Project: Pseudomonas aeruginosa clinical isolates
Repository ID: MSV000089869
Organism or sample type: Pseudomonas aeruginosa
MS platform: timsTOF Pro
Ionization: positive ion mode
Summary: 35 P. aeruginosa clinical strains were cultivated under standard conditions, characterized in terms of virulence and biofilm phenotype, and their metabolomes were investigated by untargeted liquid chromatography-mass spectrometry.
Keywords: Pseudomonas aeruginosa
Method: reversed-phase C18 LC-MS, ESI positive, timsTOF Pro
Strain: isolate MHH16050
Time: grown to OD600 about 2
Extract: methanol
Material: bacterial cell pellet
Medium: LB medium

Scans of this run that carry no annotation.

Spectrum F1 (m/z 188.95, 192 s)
188.95 100
171.02 77
169.01 34
168.86 10
167.03 13
161.08 8
156.07 11
155.10 7
155.07 16
148.08 13
144.16 10
143.15 9
139.19 8
131.22 10
128.23 10
121.82 12
118.32 23
117.32 7
116.32 8
110.39 10
101.45 11
94.52 13
91.53 24
86.62 38
84.62 12
79.53 12
69.74 12
65.74 18

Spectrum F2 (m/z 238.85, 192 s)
220.86 6
209.92 4
204.93 5
197.95 6
193.95 6
185.98 9
182.96 7
181.96 30
169.03 7
165.01 52
147.10 7
138.17 5
136.20 100
129.28 8
123.26 26
120.29 9
119.30 10
118.33 8
105.41 8
96.49 7
91.53 81
84.62 33
84.58 8
82.61 8
77.64 9
74.69 9
65.74 12
53.84 9

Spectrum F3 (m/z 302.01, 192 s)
272.89 3
237.86 3
211.92 2
204.86 2
203.91 8
202.91 100
196.95 5
188.97 2
170.07 3
169.07 18
159.06 4
143.20 6
141.16 3
130.26 3
129.28 3
110.39 6
107.39 4
98.48 4
86.62 12
85.56 3
84.58 4
82.58 3
74.69 3
72.73 20
71.72 3
70.73 70
56.83 5
55.84 11

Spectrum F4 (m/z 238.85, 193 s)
192.93 8
186.84 4
182.96 6
181.96 8
168.99 5
166.01 8
165.01 38
155.12 3
155.08 3
147.10 4
146.12 3
137.20 7
137.18 3
136.20 100
123.26 15
119.30 25
118.32 6
110.39 6
95.49 9
92.53 5
91.53 33
85.85 5
85.59 6
84.62 6
83.64 6
83.61 5
77.64 7
70.73 7

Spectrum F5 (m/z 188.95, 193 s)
188.96 13
188.95 100
172.01 18
171.01 67
170.01 13
169.01 31
156.07 13
155.07 10
153.16 9
143.15 29
142.15 11
129.11 13
128.23 13
127.28 14
118.32 32
117.32 27
116.34 18
116.32 22
115.33 23
104.42 14
96.48 11
91.54 26
86.62 47
77.64 22
74.65 16
70.73 18
57.81 12
56.83 15

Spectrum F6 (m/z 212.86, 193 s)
212.88 27
212.86 8
197.90 6
195.90 8
195.89 7
194.94 5
194.90 49
171.01 10
169.01 20
167.02 5
159.05 6
153.09 13
130.25 6
127.28 7
126.27 10
125.28 100
120.32 5
116.33 5
114.33 6
111.39 6
106.40 7
89.53 7
84.62 8
82.62 7
81.61 6
72.73 17
70.73 75
55.85 6

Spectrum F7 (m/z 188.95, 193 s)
188.95 100
172.01 19
171.02 46
170.01 8
169.01 27
160.06 7
146.12 5
144.15 9
143.19 6
143.15 17
142.15 4
139.19 21
137.18 11
129.22 7
127.24 7
118.32 20
117.34 7
117.32 8
116.32 28
112.78 9
106.29 8
91.53 11
86.62 39
79.15 8
70.73 7
65.75 13
63.73 10
56.83 18

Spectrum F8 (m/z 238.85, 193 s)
226.89 5
222.87 4
215.79 5
199.42 6
192.93 13
188.93 5
185.79 6
181.96 16
166.01 5
165.01 29
148.09 6
147.10 6
142.60 6
141.17 5
136.20 100
123.26 28
119.30 24
118.32 7
117.32 8
107.39 7
92.53 15
91.53 40
84.62 9
78.63 6
77.64 10
70.73 6
70.69 7
56.83 11

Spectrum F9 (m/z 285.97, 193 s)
238.64 5
222.90 5
216.87 5
196.95 6
188.97 11
186.96 43
179.95 5
178.39 6
171.00 5
170.07 17
169.07 48
153.06 10
152.08 10
136.19 11
135.16 6
130.22 6
129.28 5
119.28 5
110.38 5
102.42 8
95.47 6
84.62 6
84.58 6
75.67 8
72.73 27
70.73 100
56.83 6
55.84 5

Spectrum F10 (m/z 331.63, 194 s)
309.02 7
243.91 15
227.89 6
213.87 6
197.94 7
188.94 21
186.96 10
173.04 19
155.09 30
147.17 21
139.17 9
138.17 18
129.28 24
120.27 8
103.35 8
102.44 26
86.62 22
85.61 15
84.62 45
84.58 100
83.61 11
74.69 25
72.73 11
71.72 10
70.73 87
60.79 13
56.83 73
54.83 18

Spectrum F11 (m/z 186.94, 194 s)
186.94 100
169.04 8
169.01 7
168.90 3
163.08 5
158.07 7
148.02 8
146.12 9
145.14 5
142.15 5
140.15 14
133.16 3
130.24 5
119.19 7
117.31 10
112.38 5
107.40 8
107.37 9
105.39 4
98.39 8
90.52 7
84.62 22
75.57 6
74.69 7
72.72 6
68.73 13
61.75 7
56.83 7

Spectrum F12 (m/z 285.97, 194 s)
202.83 4
197.95 4
196.95 5
195.87 4
193.91 5
192.86 4
187.96 8
186.96 40
176.97 4
170.07 6
169.07 26
143.20 4
142.17 4
136.19 7
135.25 7
129.28 4
126.25 5
118.31 5
110.39 10
102.44 5
98.48 4
97.46 4
86.62 4
84.63 5
72.72 30
71.72 5
70.73 100
56.83 6
